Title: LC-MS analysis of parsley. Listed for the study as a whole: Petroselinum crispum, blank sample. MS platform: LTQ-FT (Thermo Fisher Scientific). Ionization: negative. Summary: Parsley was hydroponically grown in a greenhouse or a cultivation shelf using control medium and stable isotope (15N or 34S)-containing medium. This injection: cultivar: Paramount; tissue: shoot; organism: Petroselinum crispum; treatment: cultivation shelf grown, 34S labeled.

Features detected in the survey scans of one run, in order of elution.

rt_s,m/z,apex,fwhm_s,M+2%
786,368.5112,2.3e4,40,-
786,686.2331,2.3e4,14,-
788,1027.3488,5.3e4,19,-
788,207.0512,4.4e4,16,-
788,690.9575,3.5e4,22,-
788,729.2677,2.6e4,19,-
789,191.0553,7.8e4,7,-
789,614.1766,4.4e4,31,-
789,533.1360,4.4e4,18,-
791,748.2274,3.5e4,11,-
793,1074.3329,3.6e4,13,-
793,254.0516,3.1e4,11,-
793,614.2031,2.9e4,11,-
795,533.1472,3.7e4,17,-
795,591.1779,3.4e4,11,-
795,533.1373,2.9e4,14,-
795,566.1582,2.2e4,10,-
795,1233.4043,2.2e4,9,-
797,534.1650,4.8e4,22,-
797,736.1363,4.7e4,18,-
797,933.2948,4.2e4,13,-
797,904.2652,4.2e4,17,-
797,1245.3907,2.2e4,15,-
799,1217.4077,8.8e4,13,-
799,399.1144,5.4e4,21,-
799,614.1832,5.2e4,22,-
799,1123.3207,3.9e4,17,-
799,711.2200,3.2e4,12,-
799,893.3030,3.1e4,14,-
799,535.8180,2.3e4,17,-
799,533.1963,2.2e4,26,-
800,531.1569,1.2e5,24,49
800,106.6360,5.7e4,22,-
800,690.9494,5.7e4,31,-
800,565.1625,5.0e4,16,-
800,1078.2543,3.6e4,12,-
800,373.1351,3.4e4,36,-
800,345.4790,3.0e4,45,-
800,502.5124,2.7e4,18,-
800,517.3479,2.6e4,50,-
800,1108.8502,2.5e4,36,-
800,325.1583,2.5e4,21,-
800,534.1862,2.3e4,22,-
802,192.0589,7.8e4,12,-
802,401.1302,5.5e4,16,-
802,1199.3982,5.0e4,10,-
802,943.2550,3.4e4,12,-
802,559.4534,3.3e4,48,-
802,518.0930,3.2e4,51,-
802,482.4273,3.2e4,18,-
802,519.5898,3.0e4,44,-
802,562.5158,2.9e4,48,-
802,561.6373,2.7e4,51,-
802,840.1511,2.5e4,48,-
802,533.2141,2.3e4,20,-
802,535.2871,2.3e4,15,-
802,779.1865,2.2e4,18,-
804,925.2449,9.1e4,12,-
804,503.1621,8.4e4,16,-
804,614.1918,5.1e4,24,-
804,673.2261,4.9e4,48,-
804,1343.9008,4.2e4,18,-
804,552.7733,4.1e4,20,-
804,1348.9409,3.8e4,55,-
804,783.1882,3.8e4,33,-
804,586.0841,3.7e4,20,-
804,391.1053,3.4e4,14,-
804,671.9682,3.2e4,48,-
804,674.4884,3.1e4,51,-
804,502.5222,3.0e4,14,-
804,450.7900,2.2e4,50,-
806,383.1112,7.2e4,20,-
806,677.0278,6.6e4,48,-
806,748.6498,6.2e4,50,-
806,1122.3747,5.1e4,50,-
806,1125.8879,4.8e4,48,-
806,289.0331,3.8e4,20,-
806,479.8527,3.6e4,53,-
806,552.7552,3.6e4,22,-
806,237.0617,2.9e4,13,-
806,1129.4235,2.6e4,48,-
808,750.2113,9.3e4,50,-
808,533.1573,9.0e4,38,-
808,481.1366,5.9e4,48,-
808,381.1038,5.7e4,15,-
808,846.0804,4.3e4,50,-
808,483.0752,4.1e4,50,-
808,613.6960,3.9e4,51,-
808,751.7807,3.6e4,16,-
808,966.1328,3.1e4,53,-
808,480.4938,3.1e4,48,-
808,450.5077,2.9e4,51,-
808,841.1338,2.7e4,50,-
808,520.2162,2.6e4,50,-
808,368.5182,2.4e4,12,-
808,564.2807,2.2e4,50,-
808,510.9981,2.1e4,9,-
811,665.2149,1.2e5,13,-
811,383.1088,6.2e4,18,-
811,254.0519,3.9e4,20,-
811,1354.0207,3.3e4,51,-
813,605.1573,7.8e4,14,-
813,651.0949,3.9e4,20,-
813,1105.4826,2.5e4,15,-
815,993.2115,5.3e4,18,-
815,690.9398,3.8e4,18,-
815,297.0826,3.6e4,14,-
815,789.6411,2.7e4,10,-
815,629.1027,2.5e4,10,-
817,179.0556,8.7e4,15,-
817,409.0753,8.2e4,13,-
817,751.1917,7.1e4,13,-
817,441.0722,6.2e4,35,-
817,723.2199,5.3e4,13,-
817,1093.3092,4.9e4,9,-
817,981.2121,2.9e4,9,-
817,614.1628,2.7e4,16,-
817,1065.3383,2.3e4,11,-
819,179.0563,7.1e4,13,-
819,863.2884,3.0e4,9,-
820,447.1357,1.3e5,11,-
820,251.0409,2.3e4,14,-
822,617.1335,5.0e4,9,-
822,677.1549,3.0e4,7,-
822,431.1043,2.6e4,14,-
822,669.1054,2.1e4,15,-
824,439.0858,1.2e5,12,-
824,729.2301,1.0e5,11,-
824,491.1618,5.3e4,11,-
824,547.1519,3.6e4,17,-
824,385.1350,3.0e4,9,-
824,614.1805,2.3e4,29,-
826,383.0830,9.1e4,11,-
826,1084.1857,3.2e4,7,-
826,690.9512,2.1e4,33,-
827,893.2991,9.2e4,5,-
827,742.0680,4.9e4,9,-
827,267.0722,3.1e4,7,-
829,419.1044,1.0e5,6,-
829,563.1829,9.2e4,8,-
829,601.1391,3.0e4,6,-
829,519.1573,2.3e4,6,-
831,1109.3629,9.6e4,6,-
831,947.3098,8.7e4,5,-
831,529.1410,7.1e4,6,-
831,607.1724,6.3e4,14,-
831,985.2896,5.9e4,5,-
831,688.1701,4.2e4,8,-
831,325.0411,4.0e4,6,-
831,399.0777,3.7e4,8,-
831,663.1982,2.5e4,12,-
833,562.9562,1.2e5,10,-
833,517.7198,1.2e5,10,-
833,614.7452,1.1e5,10,-
833,1014.1650,1.1e5,6,-
833,612.6505,1.1e5,10,-
833,964.8372,1.1e5,10,-
833,519.2150,1.0e5,10,-
833,962.2557,1.0e5,10,-
833,562.0761,1.0e5,10,-
833,943.2774,9.7e4,6,-
833,967.4334,9.2e4,10,-
833,516.9757,8.5e4,10,-
833,1120.6252,8.3e4,10,-
833,959.6874,8.3e4,10,-
833,1124.1281,8.2e4,10,-
833,560.3245,8.0e4,10,-
833,561.1989,7.9e4,10,-
833,747.0939,7.7e4,10,-
833,563.8389,7.1e4,10,-
833,614.1444,7.0e4,10,-
833,443.1039,6.6e4,6,-
833,1122.3733,6.6e4,10,-
833,1127.6540,6.6e4,8,-
833,610.5700,6.6e4,10,-
833,957.2564,6.2e4,6,-
833,981.2569,6.2e4,4,-
833,690.9109,6.0e4,12,-
833,499.0604,5.9e4,4,-
833,839.1699,5.6e4,10,-
833,966.2351,5.4e4,4,-
833,483.7254,5.3e4,10,-
833,846.0808,5.2e4,12,-
833,1348.9402,5.2e4,12,-
833,518.8403,5.2e4,10,-
833,847.0778,5.0e4,14,-
833,518.4663,4.8e4,10,-
833,1108.8225,4.6e4,8,-
833,615.7981,4.6e4,12,-
833,1354.0205,4.6e4,10,-
833,1125.8886,4.5e4,10,-
833,941.2602,4.3e4,6,-
833,480.4935,4.2e4,10,-
833,560.7612,3.9e4,10,-
833,482.4274,3.7e4,10,-
833,845.0863,3.6e4,10,-
833,840.1498,3.6e4,10,-
833,1225.3742,3.5e4,4,-
833,520.3422,3.5e4,10,-
833,990.2358,3.4e4,4,-
833,520.0910,3.3e4,10,-
833,517.3473,3.3e4,10,-
833,449.9443,3.3e4,10,-
833,516.2336,3.3e4,10,-
833,480.8147,3.3e4,8,-
833,345.4588,3.2e4,8,-
833,745.5450,3.0e4,10,-
833,684.1391,3.0e4,8,-
833,520.7187,2.9e4,12,-
833,368.4933,2.8e4,6,-
833,346.0556,2.8e4,8,-
833,487.1302,2.7e4,10,-
833,480.1727,2.6e4,10,-
833,502.4871,2.6e4,13,-
833,559.8883,2.5e4,12,-
833,960.9700,2.5e4,10,-
833,844.0952,2.5e4,12,-
833,516.7281,2.4e4,12,-
833,367.0513,2.4e4,6,-
833,448.2617,2.4e4,12,-
833,765.1929,2.3e4,14,-
833,564.2810,2.3e4,8,-
833,564.7243,2.2e4,10,-
833,957.1333,2.2e4,8,-
834,952.2516,1.2e5,8,-
834,497.1144,1.1e5,8,-
834,655.1344,1.0e5,7,-
834,914.2727,1.0e5,8,-
834,928.2514,9.4e4,7,-
834,812.2400,8.9e4,8,-
834,617.1200,8.9e4,8,-
834,397.0621,7.7e4,8,-
834,267.0358,5.5e4,10,-
834,482.1042,5.4e4,12,-
834,675.7561,5.3e4,10,-
834,675.1625,4.0e4,6,-
834,647.1676,4.0e4,10,-
834,433.0821,3.8e4,6,-
834,1343.9000,3.7e4,14,-
834,552.7426,3.5e4,14,-
834,690.9233,3.3e4,17,-
834,739.2144,3.1e4,8,-
834,450.5079,3.1e4,10,-
834,789.6268,3.0e4,14,-
834,777.1930,3.0e4,13,-
834,365.0360,2.8e4,8,-
834,450.7905,2.5e4,16,-
834,738.2380,2.3e4,8,-
836,646.1564,1.2e5,7,-
836,133.0139,5.6e4,7,-
836,604.1815,5.5e4,10,-
836,613.1400,5.0e4,8,-
836,615.1557,4.9e4,9,-
836,633.1879,4.1e4,5,-
836,1381.8409,4.1e4,16,-
836,750.1677,3.7e4,5,-
836,971.1801,3.6e4,7,-
836,429.1247,3.3e4,13,-
836,630.1615,2.5e4,5,-
836,469.1196,2.3e4,10,-
837,692.1980,1.2e5,7,-
837,637.2194,5.4e4,13,-
837,306.0764,2.6e4,10,-
837,655.1068,2.4e4,8,-
837,679.2287,2.2e4,10,-
839,725.2344,9.7e4,10,-
841,133.0140,3.2e4,17,-
846,364.0882,4.3e4,13,-
846,347.0020,3.5e4,15,-
846,689.1170,2.5e4,13,-
848,304.9915,4.7e4,17,-
848,530.1723,2.2e4,11,-
850,759.1237,2.6e4,12,-
852,512.0989,4.5e4,22,-
854,374.9969,7.0e4,29,9
858,337.0411,3.8e4,20,-
858,891.0120,2.6e4,13,-
858,707.1883,2.3e4,22,-
861,649.0291,1.0e5,13,-
861,686.9848,4.4e4,15,-
861,1029.1014,3.9e4,18,24
861,1129.2359,3.1e4,20,15
861,991.1465,2.1e4,16,-
865,573.1670,6.3e4,18,-
865,887.2516,2.9e4,24,-
865,825.0737,2.4e4,24,-
870,445.1197,2.7e4,23,-
870,717.1125,2.6e4,27,-
872,925.2075,2.5e4,16,-
874,515.1251,6.6e4,16,-
874,517.1407,4.3e4,18,-
877,503.1616,1.1e5,18,3
877,304.9915,3.6e4,18,-
877,645.1880,3.2e4,18,-
881,362.9968,3.8e4,13,-
881,191.0189,3.4e4,8,-
881,705.1126,2.2e4,11,-
885,253.0928,6.0e4,8,-
887,837.2137,3.6e4,29,-
889,993.1014,3.0e4,44,17
894,407.0045,3.3e4,36,-
894,441.0718,2.2e4,58,-
897,880.9674,3.7e4,44,23
897,778.0726,2.3e4,36,-
899,628.9927,6.5e4,38,-
899,383.0465,6.2e4,30,-
899,627.9846,4.0e4,30,-
899,435.9579,3.5e4,38,-
903,613.0290,9.2e4,38,8
903,877.2088,2.9e4,43,-
906,423.0005,2.8e4,44,-
913,254.0962,4.0e4,18,-
932,362.9968,4.8e4,28,6
944,387.1141,5.3e4,54,-
944,476.1333,4.1e4,92,-
971,476.9686,2.3e4,75,-
988,304.9914,5.0e4,85,-
999,309.0460,2.7e4,82,-
1002,253.0928,6.4e4,43,-
1002,454.9762,2.1e4,63,-
1029,685.1824,2.4e4,178,8
1074,351.0566,2.9e4,48,-
1077,517.1405,5.3e4,79,-
1097,253.0928,6.6e4,43,-
1097,661.1823,5.6e4,95,-
1117,253.0928,5.9e4,29,-
1141,253.0929,5.0e4,11,-
1171,253.0928,4.9e4,52,-
1171,549.1670,2.5e4,22,5
1190,387.1140,7.2e4,186,-
1196,385.1348,4.6e4,53,-
1205,655.1348,1.3e5,6,-
1205,337.0774,1.2e5,8,-
1205,605.1934,1.2e5,8,-
1205,615.1557,6.5e4,6,-
1205,346.0556,4.8e4,8,-
1205,662.1015,3.8e4,6,-
1205,475.1666,2.4e4,8,-
1207,538.0825,9.1e4,8,-
1207,811.1992,6.9e4,6,-
1207,797.2201,6.3e4,8,-
1207,529.1047,4.4e4,8,-
1207,971.1813,4.1e4,8,-
1207,498.1033,3.5e4,6,-
1207,928.2517,2.7e4,6,-
1209,854.1283,1.0e5,8,-
1209,407.0465,5.2e4,6,-
1209,395.0465,5.1e4,8,-
1209,619.1358,4.1e4,8,-
1209,203.0192,2.2e4,10,-
1211,383.0465,4.7e4,8,-
1211,499.1302,3.3e4,8,-
1211,627.9847,2.7e4,11,15
1211,295.1030,2.5e4,8,-
1214,421.0023,1.0e5,13,6
1214,435.9578,3.0e4,13,-
1214,533.1356,2.5e4,18,-
1228,283.1033,5.8e4,15,2
1230,661.1829,4.0e4,68,-
1233,253.0930,6.7e4,12,-
1242,469.1561,4.5e4,19,-
1242,613.1403,3.6e4,16,4
1251,544.2247,4.4e4,21,-
1260,561.2000,2.3e4,33,-
1262,387.1143,6.0e4,108,-
1262,514.1776,3.8e4,23,-
1267,336.1298,5.5e4,15,-
1267,387.1388,2.5e4,60,-
1267,843.1053,2.4e4,37,-
1269,468.1722,1.3e5,19,3
1269,727.2296,5.5e4,44,11
1269,647.2345,3.6e4,15,-
1269,313.1140,3.3e4,17,-
1269,595.1879,2.9e4,26,-
1269,415.1456,2.3e4,65,-
1271,254.0962,1.0e5,17,-
1271,531.1930,3.0e4,47,-
1271,964.8354,2.3e4,33,-
1271,962.2571,2.3e4,33,-
1273,387.0931,2.5e4,49,-
1281,402.1252,2.9e4,33,-
1284,473.1510,8.5e4,72,-
1286,471.1718,5.6e4,27,-
1286,469.0964,4.6e4,82,-
1321,487.1667,6.8e4,47,3
1358,253.0928,8.9e4,20,-
1365,459.1353,2.2e4,50,-
1378,253.0928,8.4e4,20,-
1383,487.1666,7.8e4,15,-
1388,369.1401,2.4e4,20,-
1415,253.0928,8.0e4,58,-
1420,369.1401,1.3e5,12,1
1420,785.2925,5.1e4,12,8
1422,503.1619,4.4e4,14,-
1424,503.1981,4.8e4,17,3
1447,455.1402,2.6e4,26,-
1452,485.1509,2.5e4,31,-
1463,685.1822,8.7e4,25,7
1468,645.1880,5.3e4,61,6
1470,253.0929,7.1e4,63,-
